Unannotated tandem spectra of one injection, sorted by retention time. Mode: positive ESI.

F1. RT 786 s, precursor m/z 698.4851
mass_to_charge = np.array([209.0938,214.1509,228.1370,253.1842,266.0359,345.2045,385.1821,439.2321,445.2745,447.2875,486.8343,537.1973,567.2810,657.0245,679.4642,696.4523,696.5038,698.4890])
intensity = np.array([3,2,2,2,2,2,2,2,2,2,2,2,2,2,5,4,8,100])

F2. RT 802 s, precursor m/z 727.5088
mass_to_charge = np.array([173.1536,188.0052,231.1858,235.0944,243.1726,267.0923,272.7010,275.2112,301.9404,453.1707,594.7240,605.4823,633.1224,634.7244,725.0553,725.5275,725.5905,727.5128])
intensity = np.array([8,4,2,3,5,4,4,4,2,4,2,3,4,3,2,11,3,100])

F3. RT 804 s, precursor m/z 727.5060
mass_to_charge = np.array([81.0332,115.1162,117.0951,173.1618,193.0838,301.7230,381.7983,424.2364,441.1974,521.3102,603.4135,621.4088,720.2482,724.5089,725.0387,725.2025,725.5228,727.5042])
intensity = np.array([3,5,3,4,3,3,3,3,4,3,3,3,3,3,6,5,11,100])

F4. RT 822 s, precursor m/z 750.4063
mass_to_charge = np.array([219.0992,233.1078,269.0954,289.1935,331.1420,471.1528,487.1909,489.1725,693.3586,695.3545,709.3804,710.3918,711.3869,712.3807,713.3867,750.3994])
intensity = np.array([5,5,7,4,7,6,7,5,15,5,100,38,37,22,11,5])

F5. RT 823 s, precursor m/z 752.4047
mass_to_charge = np.array([693.3558,694.3590,695.3450,709.3827,710.3845,711.3826,712.3813,713.3839])
intensity = np.array([11,6,6,100,39,43,13,8])

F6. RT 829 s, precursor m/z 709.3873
mass_to_charge = np.array([109.0992,163.1105,185.8796,213.0353,219.0176,219.0950,255.0417,282.8177,333.0694,351.2059,434.1370,471.1422,504.2383,583.4464,637.2498,693.3454,694.3549,696.3749])
intensity = np.array([48,35,37,38,43,60,49,35,41,38,40,46,46,44,37,100,37,49])

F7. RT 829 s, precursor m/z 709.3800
mass_to_charge = np.array([219.0985,267.1741,281.0735,315.0666,319.0566,331.1438,355.1775,387.2168,475.1710,487.2007,648.3966,653.3149,677.3184,693.3489,695.3457,706.1160,707.3134,709.3836])
intensity = np.array([7,4,5,5,5,8,4,6,4,7,5,5,14,14,9,5,4,100])

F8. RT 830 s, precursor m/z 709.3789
mass_to_charge = np.array([161.9851,191.1436,219.0997,235.1321,237.9956,258.9848,297.1169,333.0777,410.2398,411.2284,471.1588,473.1516,487.1689,640.3036,678.3243,693.3486,694.3523,709.3799])
intensity = np.array([5,5,6,5,4,4,5,4,7,4,8,5,6,5,7,13,7,100])

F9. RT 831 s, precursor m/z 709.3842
mass_to_charge = np.array([169.0997,184.8991,189.1730,192.0748,209.0833,315.0598,331.1404,364.9290,387.2140,409.2278,471.1521,631.4337,693.3448,694.2986,694.3749,695.3391,696.3493,709.3768])
intensity = np.array([6,7,7,7,6,8,11,7,13,7,9,11,17,6,11,7,10,100])

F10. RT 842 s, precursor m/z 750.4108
mass_to_charge = np.array([191.1497,194.9344,321.0480,471.1550,487.1826,488.1964,654.3195,677.3112,680.3344,693.3528,694.3441,695.4023,709.3821,710.3761,711.3788,712.3840,713.3896,714.3895])
intensity = np.array([7,7,7,16,11,8,9,9,8,19,9,8,100,60,57,34,10,10])

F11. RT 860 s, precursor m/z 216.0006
mass_to_charge = np.array([87.9766,125.0714,130.9896,173.9893,174.9877,176.0721,187.8332,192.9966,193.0187,207.0089,210.0804,214.1224])
intensity = np.array([50,10,8,100,4,7,5,7,7,8,8,6])

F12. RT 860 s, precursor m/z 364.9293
mass_to_charge = np.array([87.9794,123.0399,137.0504,152.9681,195.9732,211.0496,223.0995,235.0453,237.9811,249.0719,282.0537,296.9890,297.1540,318.2779,320.8619,339.9674,363.3053,364.9265])
intensity = np.array([8,19,8,7,8,9,11,7,20,8,8,10,8,8,11,12,19,100])

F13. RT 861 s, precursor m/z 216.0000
mass_to_charge = np.array([87.9772,90.9712,107.9709,108.0465,147.0771,148.9326,150.9791,151.9429,173.9655,173.9904,174.9910,175.9761,192.9277,193.0169,211.9944,216.0034])
intensity = np.array([96,6,8,9,6,9,8,6,8,100,8,9,4,6,8,6])

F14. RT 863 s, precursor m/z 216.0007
mass_to_charge = np.array([80.9501,87.9780,90.9766,148.9422,149.0017,151.9389,173.0836,173.9909,174.9897,185.9778,190.0974,199.0077,199.1034,203.0204])
intensity = np.array([10,50,15,10,10,9,10,100,22,7,6,12,8,5])

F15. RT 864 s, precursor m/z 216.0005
mass_to_charge = np.array([80.9480,87.9770,88.9797,108.0808,123.0745,133.9291,136.0901,173.9918,174.9775,192.0021,192.9707,202.9997,203.1416,212.0048,214.0172,216.0007])
intensity = np.array([23,100,7,11,11,15,7,88,6,6,6,6,8,10,6,56])

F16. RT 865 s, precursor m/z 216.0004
mass_to_charge = np.array([80.9504,87.9775,88.9838,90.9781,107.9671,133.9780,135.0466,165.1175,173.9897,174.9494,174.9856,175.0641,191.9894,192.9953,196.9791,205.0516,207.0816,215.9998])
intensity = np.array([6,70,8,8,7,9,5,8,100,5,4,9,10,5,8,6,6,22])

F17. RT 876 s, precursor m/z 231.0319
mass_to_charge = np.array([148.0917,148.9762,150.8475,150.9769,158.9419,158.9747,160.9711,162.1096,171.9928,173.9922,181.0032,189.0200,190.0037,190.9963,191.0228,193.0027,217.0151,231.0322])
intensity = np.array([8,66,7,24,7,33,7,9,100,31,7,7,13,9,10,7,7,34])

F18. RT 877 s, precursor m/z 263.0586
mass_to_charge = np.array([88.1121,90.9782,131.9660,139.9873,144.9902,146.9768,162.9837,181.0045,183.0153,188.9997,191.0011,194.9986,202.0245,203.0282,204.0190,205.9208,206.0201,222.0339])
intensity = np.array([15,8,10,10,31,23,12,100,11,21,39,9,10,9,78,11,38,12])

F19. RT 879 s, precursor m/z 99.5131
mass_to_charge = np.array([78.9987,79.9974,88.0050,89.0056,92.0049,97.0098,98.0077])
intensity = np.array([25,12,100,19,5,80,33])

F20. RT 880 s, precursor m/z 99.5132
mass_to_charge = np.array([74.9388,79.0017,83.9958,88.0054,89.0040,96.0100,97.0109,98.0063])
intensity = np.array([12,4,4,100,22,6,81,27])

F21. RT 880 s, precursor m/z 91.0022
mass_to_charge = np.array([75.9225,79.0003,79.9817,79.9980,83.0184,83.9976,88.0059,89.0030])
intensity = np.array([5,48,5,23,4,10,100,54])

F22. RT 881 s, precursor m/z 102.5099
mass_to_charge = np.array([74.9355,79.0195,79.9428,81.9949,82.9946,88.0076,88.0241,89.0225,90.0190,91.0033,92.0017,93.0002,94.0037,97.0272,98.9383,101.0024])
intensity = np.array([6,43,7,7,7,7,43,5,8,100,17,6,10,5,5,6])

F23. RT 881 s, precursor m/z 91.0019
mass_to_charge = np.array([79.0022,79.9949,83.9910,87.9849,88.0050,89.0017])
intensity = np.array([30,10,9,4,100,35])

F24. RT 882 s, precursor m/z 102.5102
mass_to_charge = np.array([79.0067,79.0213,80.0374,81.9966,82.9940,88.0248,91.0021,97.0318,100.0040,101.0061])
intensity = np.array([5,19,5,16,6,100,51,21,12,9])

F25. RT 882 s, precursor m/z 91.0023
mass_to_charge = np.array([76.0149,79.0005,79.9953,80.9969,83.9989,84.9598,85.0248,87.0064,88.0069,88.0221,89.0040])
intensity = np.array([50,64,31,18,44,10,87,20,100,40,86])

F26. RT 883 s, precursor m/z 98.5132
mass_to_charge = np.array([77.9990,87.0045,88.0048,90.9355,90.9484,96.0098,97.0129])
intensity = np.array([36,91,15,12,16,100,39])

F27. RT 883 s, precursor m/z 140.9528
mass_to_charge = np.array([84.9665,96.9765,98.9717,100.8964,102.9457,105.0072,113.9632,117.9202,117.9445,118.9449,119.9497,127.9500,128.9442,131.9196,133.9271,134.9622,136.9572,140.9521])
intensity = np.array([5,8,18,8,4,5,5,5,9,5,5,4,5,4,5,7,7,100])

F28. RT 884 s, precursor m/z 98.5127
mass_to_charge = np.array([77.9993,81.9606,82.9962,86.0055,87.0048,88.0068,89.9411,90.9474,96.0090,97.0022])
intensity = np.array([21,9,9,16,100,17,6,7,52,9])

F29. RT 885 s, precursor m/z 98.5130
mass_to_charge = np.array([76.0060,78.0000,79.0142,87.0054,96.0123,97.0083])
intensity = np.array([6,22,5,100,42,4])

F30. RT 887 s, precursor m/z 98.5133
mass_to_charge = np.array([77.0033,77.9967,82.9978,86.0086,87.0043,88.0070,90.9567,96.0111,97.0127])
intensity = np.array([11,15,9,11,55,10,9,100,10])

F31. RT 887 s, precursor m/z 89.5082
mass_to_charge = np.array([77.0017,77.9998,86.0073,87.0050,88.0073])
intensity = np.array([6,13,5,100,5])

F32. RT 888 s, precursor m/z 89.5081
mass_to_charge = np.array([77.9991,86.0079,87.0049])
intensity = np.array([25,5,100])

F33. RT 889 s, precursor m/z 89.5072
mass_to_charge = np.array([78.0006,86.0073,87.0051,88.0029])
intensity = np.array([15,5,100,6])

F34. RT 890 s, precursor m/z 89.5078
mass_to_charge = np.array([77.9993,81.9976,86.0065,87.0046,88.0063])
intensity = np.array([31,5,11,100,5])

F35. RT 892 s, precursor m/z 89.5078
mass_to_charge = np.array([77.9996,86.0079,87.0049])
intensity = np.array([13,4,100])

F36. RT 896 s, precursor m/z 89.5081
mass_to_charge = np.array([77.9997,82.9983,86.0071,87.0048])
intensity = np.array([33,8,11,100])

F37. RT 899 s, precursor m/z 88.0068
mass_to_charge = np.array([78.0004,79.9978,81.9406,88.0054])
intensity = np.array([100,46,21,95])

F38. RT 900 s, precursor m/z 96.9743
mass_to_charge = np.array([77.9984,87.0048,90.9493])
intensity = np.array([37,100,31])

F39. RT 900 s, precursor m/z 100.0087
mass_to_charge = np.array([76.9340,78.0004,78.9974,87.0058,88.9527,90.9467,91.0006,96.0113,97.0077,98.0091])
intensity = np.array([6,9,10,100,5,23,18,26,16,11])

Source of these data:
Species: Citrus sinensis
Acquired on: maXis 4G
Study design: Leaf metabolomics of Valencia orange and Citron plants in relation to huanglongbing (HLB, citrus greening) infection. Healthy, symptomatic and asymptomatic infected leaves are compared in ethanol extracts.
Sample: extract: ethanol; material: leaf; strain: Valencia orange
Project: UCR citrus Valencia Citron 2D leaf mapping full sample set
